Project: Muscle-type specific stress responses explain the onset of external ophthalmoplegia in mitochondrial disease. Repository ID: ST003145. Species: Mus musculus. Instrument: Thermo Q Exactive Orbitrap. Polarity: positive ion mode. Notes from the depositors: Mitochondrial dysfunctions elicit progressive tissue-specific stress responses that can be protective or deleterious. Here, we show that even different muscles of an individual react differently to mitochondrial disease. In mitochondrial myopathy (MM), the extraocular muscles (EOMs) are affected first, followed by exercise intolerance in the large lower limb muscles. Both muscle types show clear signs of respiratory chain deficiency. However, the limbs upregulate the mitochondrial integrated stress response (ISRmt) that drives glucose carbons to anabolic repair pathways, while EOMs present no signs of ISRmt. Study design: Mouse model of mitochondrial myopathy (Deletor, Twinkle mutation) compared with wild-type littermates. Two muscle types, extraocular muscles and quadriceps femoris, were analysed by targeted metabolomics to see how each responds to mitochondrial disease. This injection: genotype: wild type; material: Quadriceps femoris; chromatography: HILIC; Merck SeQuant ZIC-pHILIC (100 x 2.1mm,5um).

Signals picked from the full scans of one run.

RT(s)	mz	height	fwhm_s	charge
173	548.865	3.9e5	70	-
173	128.960	2.4e5	39	-
173	610.865	2.0e5	66	-
174	297.922	1.6e5	23	-
176	96.044	1.4e6	56	-
176	59.061	9.5e5	40	-
176	67.029	1.7e5	20	-
177	75.100	2.6e5	43	-
177	90.091	2.2e5	29	-
177	190.954	1.6e5	55	-
178	359.103	1.6e5	20	-
181	123.051	7.0e5	11	-
181	251.160	2.2e5	23	-
181	123.018	1.3e5	14	-
182	123.049	4.4e5	19	-
182	128.962	1.4e5	34	-
185	105.042	1.3e6	99	-
187	81.045	9.9e5	55	-
187	80.049	7.0e5	23	-
187	123.019	3.6e5	12	-
189	242.113	2.5e5	20	-
190	123.045	1.4e5	11	-
191	123.091	3.5e5	16	-
191	123.064	2.2e5	14	-
195	128.950	3.8e5	28	-
197	123.051	1.3e6	23	-
197	329.005	1.8e5	27	-
200	69.045	1.9e6	7	-
200	632.847	2.0e5	23	-
200	200.201	1.3e5	18	-
201	303.074	7.0e5	39	-
201	74.071	4.6e5	28	-
201	60.056	1.9e5	11	-
202	79.041	2.4e5	32	-
203	95.060	2.3e5	54	-
203	147.085	1.4e5	49	-
204	149.100	2.8e5	22	-
204	106.029	1.7e5	38	-
204	304.077	1.5e5	28	-
205	61.040	6.2e5	73	-
208	123.019	3.9e5	7	-
208	123.064	2.5e5	9	-
208	104.107	1.6e5	7	-
209	327.008	1.9e5	68	-
209	89.060	1.7e5	23	-
209	508.846	1.3e5	11	-
210	272.186	2.0e6	30	-
210	196.170	1.6e6	40	1
210	193.144	5.7e5	39	-
210	102.091	3.6e5	13	-
210	228.232	1.9e5	21	-
210	183.102	1.7e5	16	-
211	273.167	4.6e5	39	-
211	241.155	2.8e5	28	1
211	217.107	1.8e5	34	-
212	193.134	1.9e5	21	-
212	210.170	1.5e5	13	-
214	106.029	1.9e5	8	-
215	215.125	4.1e5	26	-
215	309.227	3.9e5	34	-
215	56.050	3.1e5	109	-
215	273.189	3.0e5	29	-
215	446.846	2.7e5	70	-
216	114.091	2.6e6	11	-
216	128.071	3.4e5	73	-
216	331.209	3.0e5	45	-
216	384.295	2.0e5	25	-
217	251.185	8.8e5	30	-
217	404.243	1.7e5	6	-
218	248.222	4.4e5	18	-
219	176.074	7.8e5	18	-
219	244.264	5.4e5	13	-
219	260.222	1.8e5	13	-
219	204.196	1.6e5	18	-
221	227.175	1.3e6	8	-
221	216.232	8.0e5	8	-
222	446.259	5.3e5	5	-
222	146.118	5.3e5	14	-
222	138.066	5.1e5	63	-
222	310.222	2.7e5	5	-
222	57.069	2.6e5	10	-
223	85.065	2.5e6	6	-
223	358.207	2.4e6	3	-
223	253.128	2.4e6	5	-
223	146.081	2.2e6	63	-
223	170.118	2.1e6	6	-
223	189.124	2.1e6	5	-
223	352.232	2.1e6	5	-
223	232.191	2.1e6	6	-
223	182.154	1.9e6	7	-
223	196.064	1.9e6	5	-
223	402.233	1.8e6	5	-
223	203.139	1.5e6	3	-
223	188.128	1.5e6	6	-
223	251.137	1.3e6	6	-
223	203.173	1.1e6	5	-
223	402.212	1.0e6	7	-
223	332.243	9.8e5	7	-
223	239.139	9.8e5	13	-
223	425.200	9.2e5	6	-
